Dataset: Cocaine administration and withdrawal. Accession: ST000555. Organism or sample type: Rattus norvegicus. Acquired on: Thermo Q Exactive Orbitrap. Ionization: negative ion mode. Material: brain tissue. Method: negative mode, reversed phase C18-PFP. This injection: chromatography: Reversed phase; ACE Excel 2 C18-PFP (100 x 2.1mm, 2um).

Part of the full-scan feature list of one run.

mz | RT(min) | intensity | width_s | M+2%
154.1 | 1.93 | 9.3e3 | 2 | -
360.2 | 1.93 | 8.6e3 | 2 | -
592.2 | 1.93 | 7.7e3 | 2 | -
231.1 | 1.93 | 7.6e3 | 2 | -
530.2 | 1.93 | 7.6e3 | 3 | -
315.2 | 1.93 | 7.0e3 | 3 | -
386.3 | 1.93 | 6.6e3 | 3 | -
556.4 | 1.93 | 6.4e3 | 4 | -
988.7 | 1.93 | 6.3e3 | 4 | -
345.1 | 1.94 | 5.2e4 | 1 | -
715.3 | 1.94 | 3.6e4 | 1 | 14
240.1 | 1.94 | 2.5e4 | 2 | -
549.2 | 1.94 | 2.1e4 | 2 | 20
187.1 | 1.94 | 1.5e4 | 2 | -
541.5 | 1.94 | 1.5e4 | 2 | -
298.1 | 1.94 | 1.2e4 | 1 | -
367.4 | 1.94 | 1.2e4 | 2 | -
714.3 | 1.94 | 1.2e4 | 1 | -
542.4 | 1.94 | 9.4e3 | 2 | -
170.2 | 1.94 | 9.1e3 | 1 | -
344.1 | 1.94 | 8.3e3 | 3 | -
744.1 | 1.94 | 8.0e3 | 2 | -
258.2 | 1.94 | 7.4e3 | 3 | -
210.1 | 1.94 | 7.4e3 | 2 | -
254.1 | 1.94 | 7.2e3 | 2 | -
343.3 | 1.94 | 6.4e3 | 3 | -
734.3 | 1.94 | 6.3e3 | 2 | -
175.1 | 1.94 | 6.3e3 | 2 | -
259.1 | 1.94 | 6.2e3 | 3 | -
369.2 | 1.94 | 4.1e4 | 3 | -
314.2 | 1.94 | 1.6e4 | 2 | -
940.2 | 1.94 | 1.5e4 | 3 | -
572.2 | 1.94 | 7.3e3 | 3 | -
546.1 | 1.94 | 7.3e3 | 4 | -
359.3 | 1.94 | 7.2e3 | 3 | -
405.3 | 1.94 | 6.3e3 | 2 | -
563.3 | 1.94 | 6.2e3 | 3 | -
228.1 | 1.94 | 6.2e3 | 3 | -
368.3 | 1.95 | 4.7e4 | 2 | -
293.2 | 1.95 | 1.8e4 | 2 | -
300.2 | 1.95 | 6.7e3 | 3 | -
438.2 | 1.96 | 1.4e4 | 2 | -
356.2 | 1.96 | 1.3e4 | 2 | -
322.2 | 1.96 | 1.0e4 | 3 | -
536.2 | 1.96 | 8.1e3 | 2 | -
669.5 | 1.96 | 7.2e3 | 3 | -
147.1 | 1.96 | 6.6e3 | 3 | -
434.1 | 1.96 | 4.0e4 | 2 | 11
516.3 | 1.96 | 1.7e4 | 2 | 26
194.1 | 1.96 | 1.2e4 | 3 | -
683.2 | 1.96 | 9.9e3 | 2 | -
675.3 | 1.96 | 9.8e3 | 3 | -
862.0 | 1.96 | 9.7e3 | 2 | -
351.2 | 1.96 | 9.0e3 | 3 | -
329.0 | 1.96 | 8.9e3 | 2 | -
355.2 | 1.96 | 8.2e3 | 2 | -
732.4 | 1.96 | 7.1e3 | 4 | -
387.1 | 1.97 | 1.7e4 | 2 | -
219.1 | 1.97 | 1.3e4 | 2 | -
862.3 | 1.97 | 1.1e4 | 3 | -
409.2 | 1.97 | 1.0e4 | 3 | -
402.2 | 1.97 | 6.3e3 | 3 | -
497.2 | 1.97 | 6.1e3 | 2 | -
634.1 | 1.98 | 6.8e3 | 3 | -
467.2 | 1.99 | 1.5e4 | 2 | 21
653.0 | 1.99 | 7.2e3 | 3 | -
691.2 | 1.99 | 6.3e3 | 4 | -
266.0 | 1.99 | 3.2e4 | 2 | -
134.0 | 1.99 | 1.8e4 | 2 | -
361.1 | 1.99 | 1.2e4 | 2 | -
350.1 | 1.99 | 7.1e3 | 2 | -
721.3 | 1.99 | 6.6e3 | 4 | -
300.2 | 2.00 | 9.2e3 | 2 | -
842.3 | 2.00 | 6.3e3 | 6 | -
702.3 | 2.01 | 9.9e3 | 4 | -
651.6 | 2.01 | 9.5e3 | 2 | -
283.2 | 2.01 | 8.5e3 | 2 | -
410.2 | 2.01 | 7.5e3 | 2 | -
680.3 | 2.02 | 4.5e4 | 4 | 13
194.1 | 2.02 | 2.9e4 | 2 | -
694.4 | 2.02 | 1.7e4 | 2 | -
725.1 | 2.02 | 1.6e4 | 2 | -
477.2 | 2.02 | 1.3e4 | 2 | -
716.4 | 2.02 | 8.3e3 | 2 | -
267.2 | 2.02 | 6.5e3 | 5 | -
528.2 | 2.02 | 6.2e3 | 2 | -
592.2 | 2.03 | 8.3e3 | 4 | -
962.2 | 2.03 | 7.7e3 | 2 | -
319.1 | 2.03 | 6.8e3 | 3 | -
475.2 | 2.03 | 1.2e4 | 2 | -
590.3 | 2.04 | 1.7e4 | 2 | -
416.1 | 2.05 | 1.8e4 | 2 | -
178.1 | 2.05 | 1.0e4 | 2 | -
215.1 | 2.05 | 8.8e3 | 2 | -
356.2 | 2.05 | 8.4e3 | 2 | -
406.2 | 2.06 | 1.5e4 | 2 | 21
311.1 | 2.06 | 1.3e4 | 2 | -
586.9 | 2.06 | 1.3e4 | 3 | -
477.2 | 2.06 | 1.1e4 | 2 | -
425.2 | 2.06 | 8.3e3 | 1 | -
532.3 | 2.06 | 6.6e3 | 2 | -
331.1 | 2.06 | 3.1e4 | 2 | 7
411.1 | 2.06 | 2.9e4 | 2 | -
930.1 | 2.06 | 1.2e4 | 2 | -
471.1 | 2.06 | 9.3e3 | 3 | -
433.3 | 2.06 | 6.9e3 | 2 | -
728.5 | 2.06 | 6.4e3 | 3 | -
776.2 | 2.07 | 2.4e4 | 3 | -
493.9 | 2.07 | 2.3e4 | 2 | -
692.0 | 2.07 | 2.0e4 | 2 | -
337.1 | 2.07 | 2.0e4 | 2 | -
616.1 | 2.07 | 9.8e3 | 2 | -
493.2 | 2.07 | 8.1e3 | 2 | -
540.2 | 2.08 | 2.0e4 | 2 | -
799.3 | 2.08 | 6.9e3 | 2 | -
261.1 | 2.09 | 2.5e4 | 2 | -
182.0 | 2.09 | 1.7e4 | 2 | -
780.2 | 2.09 | 1.5e4 | 3 | -
138.0 | 2.09 | 6.3e3 | 2 | -
680.3 | 2.09 | 3.8e4 | 2 | -
315.1 | 2.09 | 2.1e4 | 2 | -
502.1 | 2.09 | 1.9e4 | 2 | 8
549.2 | 2.09 | 8.3e3 | 2 | -
129.0 | 2.09 | 7.5e3 | 4 | -
355.2 | 2.09 | 6.6e3 | 2 | -
395.2 | 2.10 | 2.8e4 | 2 | -
632.4 | 2.10 | 2.1e4 | 2 | 13
416.2 | 2.10 | 2.0e4 | 2 | -
434.1 | 2.10 | 1.1e4 | 2 | 23
328.1 | 2.10 | 7.7e3 | 3 | -
267.1 | 2.10 | 6.4e3 | 2 | -
143.1 | 2.12 | 9.5e3 | 9 | -
181.0 | 2.12 | 8.7e3 | 2 | -
653.0 | 2.12 | 1.7e4 | 3 | 22
399.1 | 2.12 | 1.4e4 | 3 | -
537.1 | 2.12 | 1.2e4 | 2 | -
864.2 | 2.12 | 9.7e3 | 2 | -
539.1 | 2.12 | 8.9e3 | 1 | -
236.1 | 2.12 | 8.6e3 | 3 | -
514.3 | 2.12 | 7.0e3 | 2 | -
865.9 | 2.12 | 6.7e3 | 2 | -
728.0 | 2.12 | 6.5e3 | 3 | -
212.0 | 2.13 | 3.4e4 | 2 | 8
260.1 | 2.13 | 2.5e4 | 2 | -
551.2 | 2.13 | 1.1e4 | 2 | -
675.2 | 2.13 | 8.1e3 | 3 | -
348.1 | 2.13 | 6.8e3 | 2 | -
164.1 | 2.13 | 6.5e3 | 6 | -
544.9 | 2.14 | 3.6e4 | 1 | -
845.1 | 2.14 | 1.6e4 | 2 | -
707.0 | 2.14 | 1.2e4 | 2 | -
576.2 | 2.14 | 1.1e4 | 2 | -
540.1 | 2.14 | 1.0e4 | 1 | -
617.1 | 2.14 | 8.5e3 | 4 | -
645.0 | 2.15 | 3.4e4 | 2 | -
288.2 | 2.15 | 1.5e4 | 2 | -
720.2 | 2.15 | 1.4e4 | 2 | -
897.1 | 2.15 | 1.3e4 | 3 | -
810.3 | 2.15 | 8.8e3 | 2 | -
387.1 | 2.15 | 7.6e3 | 3 | -
682.3 | 2.15 | 6.7e3 | 7 | -
735.2 | 2.15 | 2.8e4 | 3 | -
737.3 | 2.15 | 1.8e4 | 3 | -
744.0 | 2.15 | 1.8e4 | 2 | -
792.0 | 2.15 | 1.4e4 | 2 | -
598.1 | 2.15 | 7.7e3 | 3 | -
743.3 | 2.15 | 7.1e3 | 1 | -
970.1 | 2.15 | 6.3e3 | 3 | -
194.1 | 2.16 | 4.7e4 | 3 | -
944.0 | 2.16 | 3.9e4 | 1 | -
752.1 | 2.16 | 2.7e4 | 2 | -
454.2 | 2.16 | 1.6e4 | 3 | -
315.2 | 2.16 | 1.4e4 | 3 | -
587.3 | 2.16 | 1.2e4 | 2 | -
772.8 | 2.16 | 1.2e4 | 2 | -
943.3 | 2.16 | 1.2e4 | 2 | -
810.9 | 2.16 | 1.1e4 | 3 | -
711.3 | 2.16 | 9.9e3 | 3 | -
922.0 | 2.16 | 8.6e3 | 5 | -
969.6 | 2.16 | 8.0e3 | 1 | -
968.3 | 2.16 | 7.3e3 | 3 | -
699.3 | 2.16 | 7.1e3 | 2 | -
372.2 | 2.16 | 7.0e3 | 3 | -
796.0 | 2.17 | 3.4e4 | 2 | -
153.0 | 2.17 | 2.1e4 | 2 | -
856.1 | 2.17 | 2.0e4 | 3 | 23
608.3 | 2.17 | 1.6e4 | 2 | -
392.1 | 2.17 | 1.4e4 | 3 | -
609.5 | 2.17 | 1.2e4 | 3 | -
953.0 | 2.17 | 1.1e4 | 2 | -
394.1 | 2.17 | 1.0e4 | 1 | -
884.0 | 2.17 | 7.1e3 | 3 | -
283.2 | 2.17 | 6.9e3 | 3 | -
573.1 | 2.18 | 5.0e4 | 2 | -
439.3 | 2.18 | 4.9e4 | 1 | -
395.2 | 2.18 | 4.7e4 | 2 | -
859.2 | 2.18 | 2.7e4 | 3 | -
727.0 | 2.18 | 2.5e4 | 2 | 26
254.0 | 2.18 | 2.5e4 | 2 | -
253.2 | 2.18 | 1.9e4 | 2 | -
